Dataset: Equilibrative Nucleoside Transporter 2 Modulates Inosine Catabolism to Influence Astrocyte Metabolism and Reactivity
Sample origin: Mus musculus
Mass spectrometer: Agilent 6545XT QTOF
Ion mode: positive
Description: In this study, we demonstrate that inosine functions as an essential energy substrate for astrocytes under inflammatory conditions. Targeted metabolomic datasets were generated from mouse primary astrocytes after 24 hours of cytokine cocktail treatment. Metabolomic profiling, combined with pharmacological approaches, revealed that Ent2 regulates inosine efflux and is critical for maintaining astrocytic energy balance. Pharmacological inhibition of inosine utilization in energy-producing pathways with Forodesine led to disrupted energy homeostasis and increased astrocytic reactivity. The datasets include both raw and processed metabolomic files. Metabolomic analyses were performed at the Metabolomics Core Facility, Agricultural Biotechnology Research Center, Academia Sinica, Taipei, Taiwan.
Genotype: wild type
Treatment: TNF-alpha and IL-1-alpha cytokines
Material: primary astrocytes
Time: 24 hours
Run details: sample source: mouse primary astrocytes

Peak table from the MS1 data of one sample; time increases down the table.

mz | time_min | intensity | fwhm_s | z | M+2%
223.045 | 9.97 | 3.3e2 | 12 | - | -
108.044 | 9.97 | 3.3e2 | 21 | - | -
438.100 | 10.00 | 3.7e2 | 3 | - | -
330.231 | 10.00 | 2.7e2 | 5 | - | -
251.982 | 10.01 | 3.5e2 | 28 | - | -
115.076 | 10.02 | 3.5e2 | 3 | - | -
143.154 | 10.02 | 3.2e2 | 9 | - | -
195.138 | 10.03 | 4.1e2 | 5 | - | -
98.976 | 10.03 | 3.9e2 | 8 | - | -
427.376 | 10.03 | 2.7e2 | 8 | - | -
154.086 | 10.04 | 3.1e2 | 10 | - | -
180.998 | 10.05 | 7.0e2 | 160 | - | -
202.105 | 10.06 | 3.1e2 | 6 | - | -
85.065 | 10.06 | 2.7e2 | 5 | - | -
108.081 | 10.06 | 2.7e2 | 5 | - | -
125.071 | 10.08 | 3.2e2 | 9 | - | -
337.141 | 10.09 | 3.0e2 | 5 | - | -
375.097 | 10.09 | 3.0e2 | 2 | - | -
108.044 | 10.09 | 2.6e2 | 2 | - | -
166.086 | 10.11 | 2.5e2 | 8 | - | -
121.040 | 10.12 | 3.1e2 | 8 | - | -
115.076 | 10.13 | 3.9e2 | 5 | - | -
116.071 | 10.13 | 3.5e2 | 10 | - | -
267.120 | 10.13 | 2.9e2 | 9 | - | -
195.122 | 10.15 | 3.2e2 | 5 | - | -
124.076 | 10.17 | 4.2e2 | 15 | - | -
119.087 | 10.17 | 3.5e2 | 50 | - | -
165.054 | 10.19 | 3.4e2 | 12 | - | -
337.141 | 10.21 | 3.0e2 | 7 | - | -
223.045 | 10.22 | 3.7e2 | 22 | - | -
111.044 | 10.22 | 2.6e2 | 6 | - | -
183.102 | 10.23 | 3.2e2 | 14 | - | -
112.077 | 10.23 | 3.0e2 | 2 | - | -
108.080 | 10.24 | 3.1e2 | 8 | - | -
170.118 | 10.24 | 2.7e2 | 3 | - | -
243.218 | 10.25 | 9.5e2 | 26 | - | -
427.377 | 10.25 | 3.1e2 | 7 | - | -
125.071 | 10.25 | 3.1e2 | 5 | - | -
235.060 | 10.26 | 4.9e2 | 167 | - | -
413.265 | 10.27 | 3.7e2 | 106 | - | -
438.100 | 10.27 | 3.2e2 | 3 | - | -
375.098 | 10.27 | 2.4e2 | 3 | - | -
112.076 | 10.29 | 3.3e2 | 2 | - | -
184.073 | 10.29 | 3.1e2 | 19 | - | -
267.120 | 10.29 | 2.9e2 | 4 | - | -
153.138 | 10.30 | 3.9e2 | 35 | - | -
391.284 | 10.30 | 3.6e2 | 22 | - | -
70.066 | 10.30 | 3.2e2 | 8 | - | -
320.874 | 10.31 | 2.6e2 | 4 | - | -
82.914 | 10.32 | 5.9e2 | 243 | - | -
143.154 | 10.32 | 3.3e2 | 3 | - | -
98.975 | 10.32 | 3.8e2 | 6 | - | -
142.122 | 10.33 | 3.4e2 | 8 | - | -
125.071 | 10.34 | 4.5e2 | 5 | - | -
359.124 | 10.35 | 7.0e2 | 174 | - | -
121.040 | 10.35 | 4.7e2 | 13 | - | -
152.070 | 10.36 | 4.0e2 | 21 | - | -
154.086 | 10.37 | 3.0e2 | 5 | - | -
70.066 | 10.37 | 3.5e2 | 3 | - | -
438.099 | 10.37 | 3.3e2 | 3 | - | -
430.160 | 10.37 | 3.0e2 | 23 | - | -
169.133 | 10.37 | 3.0e2 | 4 | - | -
140.125 | 10.37 | 2.4e2 | 3 | - | -
116.071 | 10.38 | 3.8e2 | 24 | - | -
124.076 | 10.38 | 3.1e2 | 3 | - | -
165.054 | 10.39 | 3.8e2 | 4 | - | -
195.138 | 10.40 | 3.2e2 | 25 | - | -
157.169 | 10.40 | 3.1e2 | 3 | - | -
195.122 | 10.41 | 3.3e2 | 9 | - | -
619.181 | 10.42 | 2.6e2 | 7 | - | -
202.105 | 10.42 | 4.2e2 | 4 | - | -
125.096 | 10.42 | 3.1e2 | 6 | - | -
129.102 | 10.43 | 4.0e2 | 49 | - | -
251.982 | 10.44 | 2.7e2 | 7 | - | -
123.117 | 10.45 | 3.6e2 | 6 | - | -
119.087 | 10.45 | 2.6e2 | 6 | - | -
128.126 | 10.46 | 3.4e2 | 3 | - | -
70.066 | 10.50 | 4.1e2 | 23 | - | -
108.080 | 10.50 | 3.3e2 | 4 | - | -
109.065 | 10.52 | 4.7e2 | 46 | - | -
244.932 | 10.54 | 2.6e2 | 4 | - | -
111.044 | 10.55 | 2.5e2 | 5 | - | -
112.076 | 10.57 | 4.0e2 | 6 | - | -
119.087 | 10.57 | 4.0e2 | 5 | - | -
436.111 | 10.57 | 3.2e2 | 5 | - | -
337.141 | 10.57 | 3.0e2 | 6 | - | -
447.344 | 10.62 | 3.9e2 | 39 | - | -
123.055 | 10.62 | 3.1e2 | 8 | - | -
143.154 | 10.62 | 2.9e2 | 3 | - | -
182.081 | 10.63 | 4.6e2 | 104 | - | -
223.045 | 10.63 | 3.4e2 | 29 | - | -
438.100 | 10.63 | 2.9e2 | 3 | - | -
79.054 | 10.64 | 4.3e2 | 19 | - | -
115.076 | 10.64 | 4.1e2 | 49 | - | -
281.048 | 10.66 | 7.8e2 | 169 | - | -
123.117 | 10.66 | 3.4e2 | 13 | - | -
154.086 | 10.66 | 3.1e2 | 6 | - | -
108.081 | 10.66 | 2.9e2 | 6 | - | -
165.054 | 10.67 | 3.4e2 | 37 | - | -
125.071 | 10.67 | 3.3e2 | 21 | - | -
